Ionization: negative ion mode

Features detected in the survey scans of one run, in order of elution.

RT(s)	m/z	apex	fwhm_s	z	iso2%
452	214.826	1.2e1	9	-	-
452	431.750	7.1e0	6	-	-
453	250.936	2.7e1	20	-	-
453	531.696	2.5e1	10	-	-
453	115.915	2.3e1	32	-	-
453	243.848	1.9e1	15	-	-
453	453.660	1.5e1	7	-	-
453	372.693	1.0e1	9	-	-
453	104.926	8.1e0	6	-	-
454	344.847	2.4e1	8	-	-
454	166.882	1.7e1	16	-	-
454	245.849	1.6e1	11	-	-
455	217.821	1.8e1	12	-	-
455	497.716	1.0e1	8	-	-
455	645.607	9.1e0	9	-	-
456	200.886	2.4e1	17	-	-
456	174.893	1.3e1	13	-	-
456	334.777	1.3e1	7	-	-
456	129.930	7.5e0	13	-	-
457	145.891	2.4e1	9	-	-
457	184.884	1.7e1	60	-	-
457	271.850	1.0e1	9	-	-
458	102.933	3.2e1	17	-	-
458	538.694	1.4e1	11	-	-
459	202.888	2.8e1	10	-	-
459	671.560	1.4e1	17	-	-
460	638.608	1.3e1	15	-	-
461	143.892	2.9e1	17	-	-
461	322.743	2.1e1	16	-	-
461	363.714	1.9e1	7	-	-
461	319.742	1.5e1	9	-	-
463	234.862	1.2e1	9	-	-
463	186.878	1.1e1	8	-	-
464	320.749	1.7e1	14	-	-
464	146.928	1.5e1	5	-	-
464	459.768	1.0e1	7	-	-
465	300.780	3.7e1	23	-	-
465	242.853	3.0e1	10	-	-
465	248.933	2.6e1	18	-	-
465	412.744	1.5e1	9	-	-
465	356.708	1.4e1	8	-	-
466	262.816	2.1e1	6	-	-
466	243.850	2.0e1	8	-	-
467	190.881	3.2e1	34	-	-
467	342.849	2.1e1	5	-	-
467	309.769	1.8e1	15	-	-
467	297.794	1.3e1	11	-	-
467	703.508	1.0e1	9	-	-
468	310.771	3.0e1	15	-	-
468	495.684	1.1e1	8	-	-
469	171.130	1.1e1	7	-	-
469	555.621	7.1e0	7	-	-
470	299.782	2.5e1	15	-	-
470	100.926	1.9e1	17	-	-
470	217.818	1.7e1	9	-	-
470	484.665	1.6e1	8	-	-
470	259.815	1.4e1	4	-	-
470	171.136	1.0e1	7	-	-
471	174.859	1.7e1	20	-	-
471	402.709	1.7e1	7	-	-
471	379.786	9.1e0	8	-	-
472	324.737	1.6e1	7	-	-
473	244.848	2.4e1	27	-	-
473	246.928	2.3e1	16	-	-
473	435.096	1.8e1	13	-	-
473	204.881	1.3e1	14	-	-
473	438.675	1.3e1	17	-	-
474	202.887	3.5e1	9	-	-
474	137.003	2.4e1	81	-	-
474	102.930	2.3e1	22	-	-
474	401.796	2.2e1	31	-	-
474	260.811	1.9e1	5	-	-
474	452.665	1.6e1	6	-	-
475	521.093	1.0e1	12	-	-
477	220.825	3.0e1	24	-	-
477	256.821	2.9e1	12	-	-
477	142.889	2.5e1	43	-	-
477	344.838	2.4e1	13	-	-
477	360.711	2.0e1	9	-	-
477	117.923	1.0e1	11	-	-
478	429.793	2.6e1	5	-	-
478	316.852	1.4e1	12	-	-
479	216.820	1.8e1	9	-	-
479	358.712	1.5e1	7	-	-
479	234.870	1.4e1	14	-	-
479	407.110	1.2e1	8	-	-
479	158.935	1.0e1	9	-	-
481	298.784	3.0e1	30	-	-
481	163.884	2.1e1	13	-	-
481	222.822	2.0e1	19	-	-
481	507.254	1.8e1	12	-	-
481	319.744	1.3e1	10	-	-
481	653.642	9.6e0	13	-	-
481	484.708	9.1e0	8	-	-
482	340.847	2.4e1	10	-	-
482	187.884	1.8e1	21	-	-
482	457.693	7.1e0	9	-	-
483	488.774	1.8e1	8	-	-
483	450.658	1.7e1	16	-	-
483	104.926	1.4e1	30	-	-
484	365.716	3.0e1	11	-	-
484	180.932	1.5e1	7	-	-
484	324.746	1.3e1	10	-	-
485	240.856	3.6e1	18	-	-
486	250.936	2.5e1	28	-	-
486	296.786	2.3e1	9	-	-
486	309.776	2.1e1	11	-	-
486	174.889	1.7e1	30	-	-
487	202.884	3.1e1	13	-	-
487	321.739	1.7e1	9	-	-
487	219.820	1.3e1	11	-	-
487	430.785	1.2e1	9	-	-
487	407.105	1.0e1	12	-	-
488	548.612	1.2e1	5	-	-
488	186.877	1.1e1	9	-	-
488	129.931	8.1e0	11	-	-
489	142.893	2.0e1	6	-	-
489	236.864	1.4e1	6	-	-
489	214.827	1.3e1	13	-	-
490	218.824	2.0e1	7	-	-
491	310.773	3.7e1	12	-	-
491	418.773	2.6e1	23	-	-
491	145.892	2.3e1	58	-	-
491	262.815	1.9e1	9	-	-
491	296.781	1.8e1	16	-	-
491	218.814	1.6e1	12	-	-
491	102.963	1.4e1	12	-	-
492	270.852	3.1e1	29	-	-
492	234.865	1.6e1	10	-	-
493	102.931	3.3e1	20	-	-
493	140.894	3.2e1	26	-	-
493	429.789	2.7e1	14	-	-
493	256.816	2.1e1	13	-	-
493	243.854	1.7e1	11	-	-
493	100.928	1.5e1	11	-	-
494	300.781	3.7e1	28	-	-
494	115.915	2.5e1	17	-	-
494	204.881	2.4e1	20	-	-
494	362.707	2.3e1	8	-	-
494	237.862	1.3e1	13	-	-
495	318.735	1.9e1	8	-	-
495	180.936	1.5e1	12	-	-
495	538.705	1.3e1	13	-	-
495	552.639	9.1e0	9	-	-
496	200.886	2.7e1	8	-	-
496	189.879	1.6e1	18	-	-
496	316.867	1.4e1	15	-	-
496	596.601	1.3e1	9	-	-
497	190.883	2.9e1	18	-	-
497	142.889	2.5e1	22	-	-
497	248.852	1.3e1	7	-	-
498	299.778	2.7e1	15	-	-
499	146.928	2.2e1	11	-	-
499	245.852	1.0e1	9	-	-
499	443.665	9.7e0	6	-	-
500	222.817	1.6e1	13	-	-
500	224.822	1.0e1	11	-	-
500	271.860	1.0e1	14	-	-
501	246.852	3.4e1	12	-	-
501	446.721	1.4e1	8	-	-
502	309.773	1.9e1	8	-	-
502	314.858	1.4e1	15	-	-
502	561.617	9.1e0	8	-	-
502	449.676	8.5e0	10	-	-
505	144.888	3.7e1	10	-	-
505	361.721	2.0e1	14	-	-
505	174.859	1.9e1	16	-	-
505	178.848	1.6e1	10	-	-
505	590.582	1.6e1	9	-	-
505	117.923	1.1e1	31	-	-
506	340.848	2.6e1	27	-	-
506	490.780	1.4e1	10	-	-
506	726.526	7.1e0	9	-	-
507	200.884	3.6e1	16	-	-
507	299.781	2.2e1	8	-	-
507	260.811	1.8e1	12	-	-
507	217.824	1.8e1	9	-	-
507	184.884	1.7e1	13	-	-
507	136.885	1.2e1	14	-	-
507	189.872	1.2e1	10	-	-
508	322.745	2.1e1	20	-	-
508	176.858	1.7e1	5	-	-
508	755.522	1.1e1	6	-	-
508	586.591	1.0e1	12	-	-
509	248.929	2.4e1	30	-	-
509	166.883	2.1e1	10	-	-
509	222.821	1.8e1	9	-	-
509	180.933	1.5e1	19	-	-
510	344.846	2.8e1	7	-	-
510	218.821	2.2e1	15	-	-
510	236.858	1.7e1	11	-	-
510	482.731	8.1e0	8	-	-
511	202.888	3.2e1	37	-	-
511	362.718	2.9e1	5	-	-
511	192.881	1.7e1	6	-	-
511	420.781	1.5e1	5	-	-
511	214.822	1.4e1	14	-	-
512	240.855	3.6e1	6	-	-
513	102.936	3.7e1	7	-	-
513	401.793	2.2e1	18	-	-
513	317.747	1.4e1	11	-	-
514	140.891	2.6e1	6	-	-
514	316.858	2.0e1	7	-	-
514	318.742	1.7e1	10	-	-
515	244.851	2.8e1	23	-	-
516	298.784	2.6e1	10	-	-
516	148.894	2.5e1	11	-	-
516	359.706	1.5e1	13	-	-
517	190.880	2.7e1	14	-	-
517	262.807	2.1e1	15	-	-
517	229.813	9.4e0	14	-	-
518	123.962	8.8e0	17	-	-
519	140.893	2.9e1	78	-	-
519	100.929	2.6e1	38	-	-
519	261.813	1.7e1	24	-	-
520	429.790	2.2e1	17	-	-
520	360.699	1.9e1	9	-	-
520	236.862	1.8e1	13	-	-
520	216.818	1.5e1	12	-	-
520	535.694	1.0e1	10	-	-
521	240.859	3.6e1	9	-	-
521	296.782	2.3e1	5	-	-
521	163.881	1.7e1	16	-	-
522	307.774	3.7e1	31	-	-
522	303.771	3.1e1	14	-	-
522	298.788	2.9e1	11	-	-
522	250.936	1.9e1	20	-	-
522	214.824	1.3e1	9	-	-
522	660.625	1.1e1	12	-	-
522	237.864	1.0e1	9	-	-
523	239.864	1.8e1	6	-	-
525	310.770	3.0e1	8	-	-
525	490.766	1.1e1	9	-	-
526	102.933	3.3e1	14	-	-
526	299.777	2.8e1	12	-	-
528	217.819	1.8e1	12	-	-
528	246.933	1.6e1	12	-	-
528	241.858	1.1e1	7	-	-
529	362.699	2.8e1	10	-	-
529	258.813	1.9e1	13	-	-
529	596.654	1.4e1	9	-	-
530	259.821	1.9e1	9	-	-
531	340.843	2.4e1	11	-	-
531	163.887	1.7e1	10	-	-
531	192.881	1.2e1	6	-	-
531	348.831	8.1e0	7	-	-
532	174.856	2.3e1	56	-	-
532	176.853	1.7e1	8	-	-
532	184.886	1.6e1	5	-	-
533	187.880	2.2e1	43	-	-
533	102.964	1.3e1	26	-	-
534	143.891	3.2e1	10	-	-
534	300.776	3.2e1	11	-	-
534	429.785	2.5e1	9	-	-
534	190.879	2.3e1	10	-	-
534	260.805	1.6e1	13	-	-
534	440.670	1.4e1	7	-	-
534	180.936	1.2e1	4	-	-
535	442.703	1.4e1	10	-	-
535	629.603	1.2e1	8	-	-
536	243.798	9.1e0	10	-	-
537	101.964	2.1e1	30	-	-
537	262.812	2.0e1	4	-	-
537	364.712	2.0e1	13	-	-
537	312.775	1.9e1	6	-	-
538	531.699	2.8e1	9	-	-
538	340.853	2.7e1	5	-	-
538	192.886	1.6e1	9	-	-
539	219.825	1.6e1	6	-	-
539	206.872	1.0e1	6	-	-
540	296.783	2.2e1	9	-	-
540	142.887	2.1e1	11	-	-
540	780.886	2.0e1	12	-	-
540	176.850	1.3e1	9	-	-
540	104.925	1.2e1	35	-	-
541	202.884	3.4e1	30	-	-
541	555.620	1.4e1	7	-	-
542	526.061	1.7e1	8	-	-
542	160.925	1.2e1	7	-	-
542	134.887	1.1e1	8	-	-
542	512.672	1.1e1	8	-	-
543	344.841	3.7e1	10	-	-
543	637.001	3.1e1	17	-	-
543	298.787	2.5e1	17	-	-
543	322.744	2.2e1	8	-	-
543	248.930	2.2e1	24	-	-
543	238.854	1.9e1	7	-	-
543	237.863	1.5e1	8	-	-
543	630.951	1.4e1	14	-	-
543	628.951	1.1e1	7	-	-
544	301.773	2.3e1	17	-	-
544	184.887	1.9e1	10	-	-
544	774.852	1.5e1	9	-	-
544	786.924	1.1e1	7	-	-
545	530.061	3.6e1	14	-	-
545	352.819	8.1e0	9	-	-
546	300.782	3.1e1	10	-	-
546	145.894	2.7e1	45	-	-
546	142.891	2.7e1	28	-	-
547	782.914	2.7e1	9	-	-
547	438.685	1.2e1	15	-	-
548	344.848	3.0e1	17	-	-
548	429.792	2.9e1	23	-	-
548	163.884	2.0e1	7	-	-
548	418.782	2.0e1	10	-	-
548	183.003	1.0e1	11	-	-
548	222.852	9.5e0	6	-	-
549	218.820	2.6e1	7	-	-
549	706.543	8.7e0	11	-	-
550	418.775	2.8e1	23	-	-
550	143.894	2.7e1	16	-	-
550	190.881	2.6e1	11	-	-
550	100.927	2.3e1	29	-	-
550	262.807	2.2e1	7	-	-
550	362.710	1.8e1	7	-	-
551	234.862	1.5e1	11	-	-
552	242.858	3.2e1	9	-	-
552	303.772	2.8e1	12	-	-
552	250.936	1.9e1	20	-	-
552	166.879	1.7e1	15	-	-
552	488.772	1.5e1	11	-	-
553	246.850	3.2e1	13	-	-
553	180.936	1.9e1	9	-	-
553	176.853	1.7e1	10	-	-
553	250.932	1.6e1	16	-	-
553	317.742	1.1e1	5	-	-
554	216.817	1.5e1	7	-	-
555	270.857	3.1e1	8	-	-
556	306.770	3.6e1	14	-	-
556	655.609	1.6e1	9	-	-
556	401.798	1.6e1	11	-	-
556	217.822	1.4e1	8	-	-
557	244.848	3.5e1	14	-	-
557	474.703	1.1e1	11	-	-
558	390.785	2.0e1	9	-	-
558	312.779	1.6e1	17	-	-
558	117.924	1.6e1	36	-	-
558	158.934	9.7e0	26	-	-
558	123.962	7.8e0	5	-	-
559	320.745	2.4e1	8	-	-
559	496.716	1.6e1	11	-	-
559	651.622	1.2e1	6	-	-
559	239.811	6.1e0	9	-	-
560	188.877	1.8e1	14	-	-
560	401.791	1.7e1	15	-	-
560	192.881	1.5e1	5	-	-
561	260.812	3.2e1	7	-	-
561	148.894	2.8e1	18	-	-
561	512.624	8.1e0	8	-	-
561	186.929	6.1e0	12	-	-
562	298.787	2.5e1	8	-	-
562	137.003	2.3e1	77	-	-
562	163.888	2.2e1	11	-	-
562	610.629	1.0e1	9	-	-
563	300.782	3.2e1	17	-	-
564	262.810	3.6e1	18	-	-
564	246.847	2.9e1	11	-	-
564	270.851	2.9e1	7	-	-
564	143.890	2.4e1	8	-	-
564	178.878	1.0e1	6	-	-
564	186.929	6.1e0	12	-	-
564	698.493	6.1e0	10	-	-
565	324.743	1.4e1	15	-	-
565	123.965	1.2e1	11	-	-
566	305.772	3.4e1	7	-	-
566	190.884	2.5e1	24	-	-
566	237.861	1.8e1	9	-	-
566	219.822	1.7e1	7	-	-
566	216.816	1.7e1	9	-	-
567	174.861	2.7e1	15	-	-
567	651.632	1.8e1	7	-	-
567	536.678	1.2e1	8	-	-
567	369.733	7.9e0	11	-	-
568	596.605	1.1e1	12	-	-
569	220.820	2.5e1	28	-	-
570	270.858	3.2e1	16	-	-
570	142.895	2.9e1	9	-	-
570	190.880	2.7e1	14	-	-
570	416.749	2.4e1	13	-	-
570	243.807	1.2e1	9	-	-
571	368.961	2.9e1	14	-	-
571	261.808	1.8e1	6	-	-
571	352.818	8.8e0	10	-	-
571	114.930	7.1e0	19	-	-
571	118.891	7.1e0	10	-	-
572	418.783	2.9e1	6	-	-
572	344.848	2.8e1	9	-	-
572	296.786	2.0e1	6	-	-
572	217.822	1.5e1	6	-	-
572	180.934	1.4e1	13	-	-
572	118.922	1.1e1	21	-	-
573	117.925	1.5e1	18	-	-
573	198.890	1.2e1	6	-	-
573	618.618	1.1e1	6	-	-
574	300.784	3.0e1	10	-	-
574	243.848	1.9e1	9	-	-
574	214.823	1.6e1	14	-	-
574	490.780	1.5e1	9	-	-
574	246.931	1.1e1	6	-	-
574	280.783	1.0e1	9	-	-
